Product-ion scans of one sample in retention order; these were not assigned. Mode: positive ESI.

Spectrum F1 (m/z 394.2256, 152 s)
70.0328,"14"
72.0485,"18"
86.0662,"100"
102.0268,"12"
110.0448,"10"
116.0440,"29"
120.0544,"36"
129.0771,"21"
136.0510,"36"
141.0785,"43"
165.0327,"15"
169.0760,"42"
182.0611,"23"
183.1292,"17"
185.1449,"92"
213.1406,"10"
263.1251,"13"
363.1823,"20"

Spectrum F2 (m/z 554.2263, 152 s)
70.0332,"24"
86.0668,"29"
116.0442,"38"
129.0768,"26"
136.0516,"52"
183.1279,"24"
187.0879,"38"
199.0894,"27"
213.0701,"23"
221.0754,"84"
227.0859,"26"
229.1022,"19"
230.0970,"91"
272.1116,"24"
290.1012,"58"
308.1129,"100"
309.1149,"18"
346.1508,"22"

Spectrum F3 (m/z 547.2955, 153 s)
70.0329,"13"
86.0663,"12"
102.0268,"15"
116.0440,"100"
129.0770,"22"
169.0759,"16"
173.0710,"48"
183.1287,"14"
187.0876,"33"
201.0687,"31"
284.1468,"17"
297.1796,"30"
315.1193,"11"
340.1801,"14"
354.1995,"11"
411.2163,"18"
447.2532,"11"
482.2579,"14"

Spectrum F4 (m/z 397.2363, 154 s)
70.0329,"19"
86.0661,"17"
110.0436,"13"
116.0437,"32"
120.0543,"13"
129.0771,"8"
136.0511,"7"
141.0782,"89"
142.0805,"8"
156.0544,"8"
169.0758,"100"
170.0788,"10"
183.1293,"37"
211.1268,"17"
229.1388,"16"
234.0959,"6"
282.1667,"10"
363.1819,"15"

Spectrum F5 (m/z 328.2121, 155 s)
70.0329,"61"
71.0369,"4"
72.0490,"5"
84.0500,"4"
86.0663,"17"
110.0436,"9"
114.0280,"8"
120.0532,"4"
129.0771,"6"
136.0513,"5"
155.0575,"4"
169.1121,"50"
170.1153,"5"
183.1287,"6"
197.1091,"6"
215.1214,"100"
216.1248,"9"
231.1533,"5"

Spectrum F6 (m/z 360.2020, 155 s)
70.0329,"43"
72.0489,"25"
86.0661,"38"
102.0271,"21"
110.0440,"15"
116.0437,"29"
120.0542,"66"
127.0606,"15"
132.0768,"31"
143.0936,"19"
170.0387,"21"
188.0506,"13"
197.1090,"38"
201.1046,"31"
217.1161,"34"
229.1016,"14"
243.1173,"27"
263.1249,"100"

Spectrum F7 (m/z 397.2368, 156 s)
70.0326,"27"
84.0508,"8"
86.0664,"21"
110.0445,"17"
116.0439,"28"
120.0537,"15"
126.0296,"9"
129.0771,"11"
136.0515,"10"
141.0781,"79"
156.0539,"10"
169.0756,"100"
169.1121,"26"
183.1285,"33"
197.1099,"10"
211.1250,"16"
282.1664,"9"
395.2097,"14"

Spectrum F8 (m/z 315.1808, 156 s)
70.0327,"62"
84.0494,"5"
86.0051,"4"
110.0438,"12"
114.0285,"5"
116.0441,"100"
117.0465,"5"
120.0549,"5"
175.0996,"5"
183.0539,"7"
226.1380,"5"
252.1196,"5"
270.1301,"9"
298.1519,"15"
315.1784,"8"

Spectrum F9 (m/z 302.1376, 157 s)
114.0283,"8"
116.0438,"6"
130.0399,"13"
132.0558,"33"
142.0412,"8"
144.0570,"9"
159.0693,"100"
160.0719,"10"
170.0385,"19"
285.1108,"5"

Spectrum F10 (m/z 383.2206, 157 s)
70.0327,"15"
86.0663,"9"
110.0444,"6"
116.0452,"9"
120.0543,"11"
127.0610,"86"
128.0649,"4"
129.0777,"6"
155.0588,"100"
156.0603,"7"
169.1120,"6"
183.1284,"6"
240.1533,"5"
268.1535,"4"

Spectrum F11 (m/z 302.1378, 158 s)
114.0280,"8"
116.0438,"7"
130.0401,"13"
132.0560,"36"
142.0412,"8"
144.0567,"9"
159.0694,"100"
160.0725,"9"
170.0387,"17"
285.1104,"5"

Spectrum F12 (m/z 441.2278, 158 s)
70.0329,"17"
86.0663,"14"
110.0435,"6"
116.0438,"22"
120.0545,"9"
129.0774,"5"
169.1121,"8"
183.1297,"11"
185.0720,"55"
201.1038,"8"
211.1262,"7"
212.0854,"8"
213.0693,"100"
214.0731,"10"
229.1382,"12"
230.1232,"8"
326.1600,"15"
357.1698,"7"

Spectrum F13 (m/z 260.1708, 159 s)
72.0123,"12"
84.0504,"4"
84.9984,"92"
86.0019,"4"
99.0632,"5"
125.0460,"6"
144.0786,"9"
170.1074,"100"
171.1106,"9"
201.0939,"14"
216.1167,"22"
260.1702,"16"

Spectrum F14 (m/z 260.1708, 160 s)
72.0122,"14"
84.0508,"5"
84.9981,"66"
99.0629,"7"
125.0447,"7"
144.0785,"5"
170.1074,"100"
171.1105,"7"
201.0928,"9"
216.1169,"17"
260.1705,"11"

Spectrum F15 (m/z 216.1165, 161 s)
72.0124,"71"
82.0348,"4"
84.0506,"15"
87.0259,"6"
99.0639,"6"
125.0459,"34"
143.0578,"4"
170.1076,"100"
171.1097,"8"

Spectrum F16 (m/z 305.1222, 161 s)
70.0334,"5"
84.0138,"8"
86.0661,"12"
110.0444,"10"
112.0119,"49"
120.0546,"6"
130.0246,"100"
131.0283,"8"
141.0788,"4"
148.0363,"8"
259.1145,"10"

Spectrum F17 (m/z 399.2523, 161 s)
70.0329,"37"
86.0662,"38"
110.0440,"17"
116.0440,"34"
129.0766,"16"
141.0789,"27"
143.0939,"41"
157.1111,"68"
169.0757,"32"
169.1121,"42"
170.0345,"22"
171.0918,"14"
183.1289,"21"
185.1075,"42"
197.1083,"15"
215.1211,"16"
229.1386,"100"
354.1565,"25"

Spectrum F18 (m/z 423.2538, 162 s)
70.0330,"31"
86.0661,"27"
98.0314,"18"
110.0435,"16"
116.0442,"54"
120.0546,"100"
126.0295,"34"
129.0763,"16"
136.0517,"57"
159.0549,"13"
167.0976,"18"
183.1290,"98"
195.0938,"28"
211.1261,"54"
229.1373,"26"
308.1858,"28"
326.1962,"22"
423.2534,"48"

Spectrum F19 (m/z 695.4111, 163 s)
70.0329,"5"
169.1122,"54"
170.1157,"6"
197.1099,"81"
198.1135,"11"
204.0794,"5"
254.1342,"15"
296.1849,"21"
297.1851,"8"
303.1550,"6"
325.1764,"17"
383.2207,"7"
393.2423,"7"
400.2120,"100"
401.2139,"23"
499.2847,"10"
620.3759,"5"
695.4098,"33"

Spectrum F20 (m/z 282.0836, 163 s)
103.0262,"13"
120.0546,"100"
121.0585,"8"
129.0444,"5"
144.0569,"6"
154.0413,"6"
157.0423,"11"
172.0549,"25"
182.0395,"18"
190.0664,"8"
200.0521,"31"
218.0635,"14"

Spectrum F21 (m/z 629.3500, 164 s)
86.0665,"20"
169.1119,"42"
171.0922,"20"
183.1295,"23"
197.1101,"100"
199.0890,"21"
211.1277,"19"
215.0858,"21"
215.1211,"51"
227.0872,"20"
296.1845,"99"
298.1290,"20"
314.1232,"19"
316.1385,"22"
367.2617,"21"
372.1486,"33"
395.2577,"52"
627.3696,"51"

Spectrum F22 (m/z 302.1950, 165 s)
69.0376,"5"
72.0128,"5"
86.0663,"100"
87.0700,"6"
110.0445,"7"
114.0280,"12"
120.0545,"7"
132.0771,"26"
135.0924,"5"
143.0944,"66"
156.0553,"5"
159.0696,"5"
159.0907,"5"
171.0918,"4"
189.1044,"10"
209.1034,"8"

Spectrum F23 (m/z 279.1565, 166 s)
86.0665,"19"
103.0264,"11"
120.0546,"100"
121.0580,"8"

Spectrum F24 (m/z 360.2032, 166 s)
70.0333,"12"
86.0663,"100"
88.0089,"7"
110.0427,"7"
116.0437,"26"
120.0544,"22"
132.0766,"18"
141.0783,"21"
156.0790,"26"
166.0644,"14"
183.0927,"20"
187.0874,"11"
201.1048,"79"
212.0742,"9"
215.1212,"9"
229.1003,"14"
247.1136,"14"
263.1242,"8"

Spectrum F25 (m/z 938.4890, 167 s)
141.0797,"13"
169.0765,"14"
187.0873,"22"
197.1101,"16"
199.0894,"16"
268.1521,"34"
383.2217,"100"
384.2251,"26"
395.2231,"22"
466.2630,"23"
538.2505,"14"
556.2587,"23"
581.3292,"23"
752.3879,"31"
823.4264,"61"
824.4283,"31"
936.4753,"14"
938.4889,"68"

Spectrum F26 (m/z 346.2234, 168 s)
70.0332,"6"
72.0125,"6"
74.0284,"12"
86.0662,"100"
87.0703,"7"
114.0285,"9"
116.0439,"8"
120.0530,"8"
129.0777,"8"
132.0765,"29"
141.0780,"6"
142.0984,"20"
152.0836,"9"
169.1116,"12"
187.1239,"47"
197.1099,"7"
215.1211,"16"
233.1331,"40"

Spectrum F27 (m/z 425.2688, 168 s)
70.0329,"17"
86.0660,"10"
116.0439,"27"
120.0549,"7"
136.0515,"5"
169.1121,"100"
170.1152,"10"
183.1290,"27"
185.1448,"4"
197.1092,"76"
198.1129,"9"
211.1260,"16"
229.1375,"19"
279.1207,"6"
310.2006,"13"

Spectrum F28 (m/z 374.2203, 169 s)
70.0331,"5"
84.0138,"11"
86.0663,"100"
87.0695,"6"
102.0269,"18"
110.0440,"4"
116.0441,"10"
120.0549,"22"
129.0409,"4"
132.0768,"33"
157.1110,"4"
170.0970,"4"
197.1097,"50"
198.1127,"5"
215.1215,"42"
233.1484,"5"
243.1186,"56"
244.1207,"8"

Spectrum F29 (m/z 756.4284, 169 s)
169.1123,"18"
197.1098,"27"
272.1467,"100"
273.1498,"17"
299.1960,"9"
354.1668,"15"
368.1839,"31"
371.2204,"11"
386.1959,"12"
422.2349,"14"
439.2606,"31"
440.2572,"9"
457.2709,"29"
467.2574,"82"
468.2607,"25"
485.2671,"37"
486.2714,"11"
756.4286,"18"

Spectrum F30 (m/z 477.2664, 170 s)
70.0324,"20"
86.0664,"22"
110.0431,"11"
116.0435,"15"
120.0550,"50"
127.0621,"7"
129.0770,"11"
136.0512,"14"
155.0589,"16"
159.0683,"15"
183.1292,"100"
184.1326,"13"
185.1448,"8"
201.1044,"8"
211.1266,"33"
215.1202,"8"
233.1469,"12"
267.1195,"21"

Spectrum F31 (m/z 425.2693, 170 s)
70.0330,"27"
86.0665,"23"
110.0443,"9"
116.0441,"43"
120.0546,"14"
136.0500,"9"
169.1124,"100"
170.1156,"9"
171.1293,"9"
183.1293,"53"
185.1451,"24"
197.1095,"88"
198.1140,"9"
211.1263,"42"
213.1423,"19"
215.1205,"14"
229.1384,"22"
310.2011,"15"

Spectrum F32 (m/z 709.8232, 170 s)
86.0663,"48"
116.0442,"33"
118.0603,"27"
182.0614,"32"
197.1104,"44"
215.1203,"33"
226.1008,"35"
229.1001,"37"
231.0812,"27"
244.1120,"27"
283.1164,"37"
341.1713,"39"
550.2162,"78"
554.2042,"27"
568.2232,"100"
591.2730,"27"
707.3509,"46"
707.3976,"29"

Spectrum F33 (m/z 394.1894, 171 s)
70.0329,"16"
86.0663,"100"
110.0441,"56"
116.0441,"24"
120.0548,"99"
153.0785,"11"
166.0650,"62"
175.0662,"13"
183.0924,"15"
200.0506,"20"
201.1046,"31"
221.0759,"12"
229.1026,"11"
235.0912,"17"
246.0618,"12"
263.0881,"12"
281.1010,"24"
360.1331,"10"

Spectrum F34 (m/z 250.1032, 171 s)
72.0124,"57"
91.0247,"100"
92.0262,"8"
105.0419,"10"
106.0367,"10"
110.0432,"9"
116.0232,"37"
117.0302,"16"
118.0389,"47"
119.0419,"8"
120.0542,"18"
133.0524,"8"
137.0841,"11"
144.0187,"9"
159.0335,"15"
204.0951,"86"
205.0972,"8"
233.1489,"11"

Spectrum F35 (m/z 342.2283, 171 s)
70.0328,"25"
72.0486,"8"
86.0666,"50"
110.0426,"8"
116.0432,"12"
120.0553,"10"
129.0770,"4"
156.0546,"5"
183.1290,"16"
185.1446,"19"
229.1380,"100"
230.1408,"13"
231.1532,"6"
300.0842,"4"

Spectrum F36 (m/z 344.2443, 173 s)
70.0335,"6"
72.0490,"23"
86.0664,"100"
87.0699,"6"
132.0778,"5"
183.1288,"6"
185.1447,"66"
186.1482,"7"
213.1417,"9"
229.1387,"6"
231.1534,"15"

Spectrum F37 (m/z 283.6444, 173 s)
70.0330,"8"
103.0266,"10"
115.0602,"4"
120.0546,"100"
121.0586,"8"
138.0417,"5"
141.0780,"7"
154.0357,"14"
175.0992,"15"
183.1035,"4"
185.0834,"9"
195.0939,"8"
209.1025,"9"
237.1198,"6"
238.1396,"5"
254.1466,"10"
268.1202,"7"
272.1581,"21"

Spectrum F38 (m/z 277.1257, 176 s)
84.0141,"6"
86.0298,"6"
86.0670,"8"
87.0142,"19"
102.0266,"100"
103.0311,"6"
110.0449,"5"
120.0401,"23"
132.0545,"5"

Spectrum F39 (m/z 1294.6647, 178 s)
314.1600,"12"
340.1771,"7"
413.2336,"10"
469.2236,"11"
712.3185,"12"
713.3221,"5"
811.3864,"24"
812.3905,"9"
882.4281,"32"
883.4311,"16"
981.4961,"100"
982.4999,"51"
983.5053,"15"
1124.5565,"8"
1125.5597,"6"
1179.6005,"9"
1180.6027,"6"
1294.6652,"77"

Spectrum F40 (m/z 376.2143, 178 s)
70.0328,"33"
72.0485,"13"
86.0663,"100"
110.0441,"65"
116.0449,"22"
120.0546,"78"
166.0644,"47"
172.0941,"16"
183.1291,"36"
185.1448,"89"
213.1422,"12"
217.1185,"16"
224.1118,"42"
229.0799,"15"
251.1352,"18"
263.1235,"23"
331.1901,"32"
364.2272,"32"

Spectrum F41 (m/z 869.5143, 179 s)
197.1098,"14"
228.1174,"12"
272.1468,"62"
313.2131,"14"
368.1846,"24"
371.2213,"20"
467.2568,"56"
468.2597,"12"
481.2724,"31"
485.2681,"40"
499.2847,"13"
552.3486,"19"
570.3595,"41"
580.3441,"100"
581.3476,"35"
598.3554,"98"
599.3593,"34"
869.5138,"80"

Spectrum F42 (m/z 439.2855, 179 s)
70.0330,"13"
86.0662,"16"
116.0440,"20"
126.0296,"4"
183.1291,"100"
184.1322,"13"
185.1441,"5"
211.1261,"94"
212.1291,"13"
229.1379,"17"
324.2164,"9"
326.1968,"11"
439.2844,"7"

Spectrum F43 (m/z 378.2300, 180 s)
70.0318,"11"
72.0489,"20"
86.0663,"100"
110.0434,"7"
116.0440,"6"
120.0542,"59"
121.0577,"8"
159.0675,"6"
166.0653,"28"
176.0863,"16"
185.1449,"62"
213.1423,"7"
217.1186,"6"
221.1140,"7"
229.1380,"12"
233.1351,"5"
263.1255,"5"
265.1390,"11"

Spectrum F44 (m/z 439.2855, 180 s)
70.0328,"19"
86.0663,"22"
116.0441,"22"
120.0541,"4"
183.1290,"100"
184.1317,"13"
185.1449,"8"
211.1261,"94"
212.1298,"12"
213.1418,"6"
229.1377,"23"
324.2172,"9"
326.1966,"9"
439.2856,"7"

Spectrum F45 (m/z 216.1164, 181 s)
72.0128,"35"
84.0505,"12"
87.0276,"5"
125.0451,"22"
170.1075,"100"
171.1108,"6"

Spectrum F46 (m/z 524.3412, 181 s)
70.0328,"12"
86.0666,"14"
116.0439,"30"
120.0550,"15"
136.0506,"22"
169.1123,"47"
183.1285,"26"
197.1093,"100"
199.1248,"15"
201.1054,"11"
211.1264,"29"
215.1201,"11"
229.1385,"32"
296.1846,"40"
298.1634,"10"
310.2010,"39"
381.2763,"15"
409.2733,"22"

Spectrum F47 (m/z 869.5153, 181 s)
86.0669,"43"
136.0521,"44"
183.1292,"49"
197.1112,"44"
199.0893,"48"
211.1267,"100"
215.1217,"55"
272.1459,"45"
326.1589,"44"
326.1938,"57"
423.2548,"98"
424.2502,"52"
449.2080,"45"
580.3422,"63"
598.3543,"65"
756.4060,"52"
867.4850,"45"
869.5153,"98"

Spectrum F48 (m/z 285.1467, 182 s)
82.0345,"8"
114.0279,"4"
128.0363,"5"
143.0613,"14"
144.0581,"11"
155.0629,"4"
170.0749,"28"
171.0785,"4"
172.0910,"36"
173.0941,"4"
188.0870,"5"
196.0927,"4"
211.1052,"4"
222.1105,"3"
239.1379,"13"
241.1530,"4"
268.1190,"3"
285.1470,"100"

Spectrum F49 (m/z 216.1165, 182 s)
72.0122,"47"
84.0506,"11"
87.0249,"9"
125.0452,"33"
143.0571,"5"
170.1076,"100"
171.1105,"8"

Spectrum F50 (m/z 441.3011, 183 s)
70.0327,"31"
86.0667,"34"
110.0437,"9"
116.0435,"24"
136.0514,"18"
169.1124,"100"
170.1162,"11"
183.1293,"81"
184.1311,"9"
185.1450,"26"
197.1097,"60"
198.1134,"8"
211.1263,"69"
212.1289,"8"
213.1406,"12"
229.1379,"22"
231.1529,"11"
328.2127,"16"

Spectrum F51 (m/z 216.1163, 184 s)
72.0125,"48"
84.0506,"8"
87.0248,"9"
125.0455,"22"
130.0394,"8"
143.0575,"7"
170.1077,"100"
171.1083,"6"

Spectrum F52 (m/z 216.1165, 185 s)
72.0124,"58"
84.0515,"10"
87.0254,"6"
125.0451,"28"
143.0565,"5"
170.1078,"100"
171.1110,"8"

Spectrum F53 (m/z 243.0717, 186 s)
103.0263,"4"
130.0401,"8"
145.0525,"18"
170.0500,"27"
172.0658,"100"
173.0686,"10"
198.0473,"78"
199.0507,"9"
200.0628,"11"
216.0592,"52"
217.0621,"5"
243.0717,"51"

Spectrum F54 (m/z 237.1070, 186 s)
72.0125,"67"
103.0265,"15"
120.0547,"100"
121.0576,"8"
191.0982,"15"

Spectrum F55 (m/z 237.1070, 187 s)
72.0124,"97"
80.0182,"4"
93.0392,"5"
103.0255,"15"
120.0549,"100"
121.0567,"12"
191.0982,"10"

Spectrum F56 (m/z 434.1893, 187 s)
75.9904,"6"
99.0520,"5"
115.9899,"4"
120.0544,"6"
127.0865,"16"
143.9879,"4"
159.0615,"100"
160.0642,"10"
161.0580,"5"
161.9997,"25"
179.0281,"22"
184.0954,"4"
202.1073,"15"
233.0433,"8"
287.1296,"21"
288.1325,"4"
359.1550,"8"

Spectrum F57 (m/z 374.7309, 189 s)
70.0326,"8"
86.0665,"22"
110.0440,"25"
120.0544,"11"
122.0010,"21"
127.0878,"16"
143.0945,"37"
157.1111,"13"
159.0603,"100"
166.0410,"11"
170.0375,"18"
188.0177,"14"
209.1187,"10"
229.1372,"28"
251.1345,"34"
306.0974,"10"
350.2088,"16"
372.2654,"66"

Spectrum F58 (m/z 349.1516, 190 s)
72.0128,"100"
110.0440,"37"
120.0538,"35"
130.0402,"21"
184.0545,"27"
187.0435,"56"
205.0527,"31"
213.0220,"23"
215.0387,"56"
241.0208,"52"
258.0845,"46"
259.0334,"22"
260.1468,"18"
276.0943,"41"
286.0798,"32"
286.1692,"30"
304.0911,"63"
304.1764,"27"

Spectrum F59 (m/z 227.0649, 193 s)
68.0169,"7"
81.0388,"6"
84.0136,"9"
86.0304,"13"
91.0256,"9"
94.0362,"8"
95.0565,"10"
96.0506,"16"
122.0710,"10"
136.0513,"5"
140.0261,"16"
162.0317,"6"
167.0388,"100"
168.0424,"10"
185.0512,"56"
186.0521,"8"
190.0309,"7"
210.1306,"24"

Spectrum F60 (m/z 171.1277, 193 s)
72.0122,"100"
73.0158,"7"
83.0559,"8"
89.0409,"11"
125.0453,"8"
140.0571,"6"
141.0659,"6"
171.1259,"6"

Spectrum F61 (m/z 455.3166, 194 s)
70.0326,"21"
86.0661,"31"
110.0429,"14"
114.0287,"13"
116.0450,"16"
120.0541,"28"
157.1109,"12"
183.1288,"100"
184.0536,"46"
185.1447,"42"
199.1609,"33"
202.0868,"18"
211.1269,"47"
213.1420,"19"
225.1068,"12"
227.1562,"16"
229.1369,"24"
245.1711,"18"

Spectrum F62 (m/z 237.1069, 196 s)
72.0124,"100"
91.0253,"14"
93.0402,"5"
105.0410,"4"
120.0547,"9"
121.0388,"97"
122.0447,"5"
134.0718,"8"
142.0519,"5"
147.0800,"7"
149.0382,"14"
172.0942,"5"
176.1121,"5"
177.0798,"19"
189.1327,"10"
203.0429,"5"

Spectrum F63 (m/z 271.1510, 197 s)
72.0123,"100"
83.0545,"7"
91.0248,"7"
93.0403,"7"
95.0570,"6"
100.0476,"5"
110.0693,"7"
136.0868,"5"
138.0679,"5"
152.0841,"5"
154.1001,"13"
164.0848,"9"
172.1122,"7"
182.0973,"23"
201.1408,"5"
243.1547,"7"
253.1380,"6"
271.1524,"15"

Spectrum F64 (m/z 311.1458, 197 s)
127.0237,"24"
152.0584,"6"
161.0860,"4"
180.0783,"11"
183.0542,"5"
194.0959,"7"
207.0806,"100"
208.0833,"8"
251.1208,"5"
309.1516,"7"
311.1460,"76"

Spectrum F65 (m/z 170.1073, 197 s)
72.0124,"100"
73.0184,"4"
125.0453,"19"
127.0479,"5"
170.1073,"81"

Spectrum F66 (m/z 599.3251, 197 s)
127.0224,"7"
207.0812,"14"
311.1461,"100"
312.1490,"18"

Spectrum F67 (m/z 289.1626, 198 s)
72.0123,"100"
91.0248,"6"
93.0404,"6"
95.0554,"6"
110.0692,"13"
119.0587,"5"
136.0874,"8"
138.0681,"5"
154.0994,"28"
164.0849,"13"
172.1133,"9"
182.0970,"32"
201.1407,"9"
208.0787,"5"
243.1561,"17"
247.0869,"5"
271.1524,"6"
272.2435,"7"

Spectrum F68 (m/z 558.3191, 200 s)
118.0600,"12"
143.0036,"41"
168.0374,"6"
169.0457,"13"
183.0626,"11"
184.0686,"5"
201.0742,"64"
202.0807,"22"
437.2407,"5"
496.3168,"55"
497.3203,"16"
498.3174,"4"
514.3275,"100"
515.3315,"33"
516.3317,"9"

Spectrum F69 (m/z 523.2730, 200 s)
114.0287,"4"
120.0548,"4"
180.0824,"5"
225.1427,"100"
226.1458,"14"
257.1505,"5"
275.1624,"16"
276.1516,"4"
294.1577,"5"
303.1587,"7"
392.2109,"16"
393.2139,"6"
505.2604,"4"

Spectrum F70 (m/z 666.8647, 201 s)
120.0548,"35"
197.1099,"20"
217.1151,"31"
233.1331,"39"
245.1139,"41"
249.1083,"20"
294.1687,"16"
310.2030,"19"
346.1378,"18"
407.2593,"16"
420.7120,"18"
421.2119,"15"
441.2443,"54"
522.3251,"23"
526.3363,"24"
554.3325,"100"
555.3351,"21"
622.0302,"25"

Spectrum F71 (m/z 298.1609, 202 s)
72.0125,"30"
110.0440,"20"
111.0245,"13"
122.0699,"13"
137.0439,"100"
150.0662,"20"
151.0603,"15"
153.0406,"43"
162.0673,"19"
167.0565,"29"
179.0955,"92"
192.1176,"16"
193.1123,"62"
195.0901,"32"
209.0975,"14"
211.0505,"13"
234.1694,"27"
278.1610,"31"

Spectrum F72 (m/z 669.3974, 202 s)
120.0551,"38"
197.1094,"44"
217.1162,"70"
229.1377,"24"
245.1133,"85"
294.1695,"56"
310.2017,"21"
342.1729,"51"
407.2600,"46"
413.2493,"22"
441.2452,"59"
442.2500,"24"
522.3274,"37"
526.3376,"29"
554.3304,"100"
555.3347,"34"
622.0278,"35"
669.3967,"39"

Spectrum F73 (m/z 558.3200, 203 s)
118.0600,"10"
143.0037,"33"
169.0457,"10"
183.0625,"8"
184.0689,"5"
201.0744,"50"
202.0814,"17"
437.2415,"5"
496.3165,"53"
497.3189,"18"
498.3194,"6"
514.3273,"100"
515.3299,"34"
516.3273,"9"

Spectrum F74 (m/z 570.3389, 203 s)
86.0665,"4"
104.0789,"32"
184.0533,"100"
185.0569,"7"
412.2024,"8"
452.2354,"8"
534.3173,"10"
552.3273,"12"
553.3305,"4"
570.3398,"12"

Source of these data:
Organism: Clitocybe dilatata
Mass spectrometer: impact HD
This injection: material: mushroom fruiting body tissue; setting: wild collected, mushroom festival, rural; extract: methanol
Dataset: Mount Pisgah Mushrooms 2019 Samples
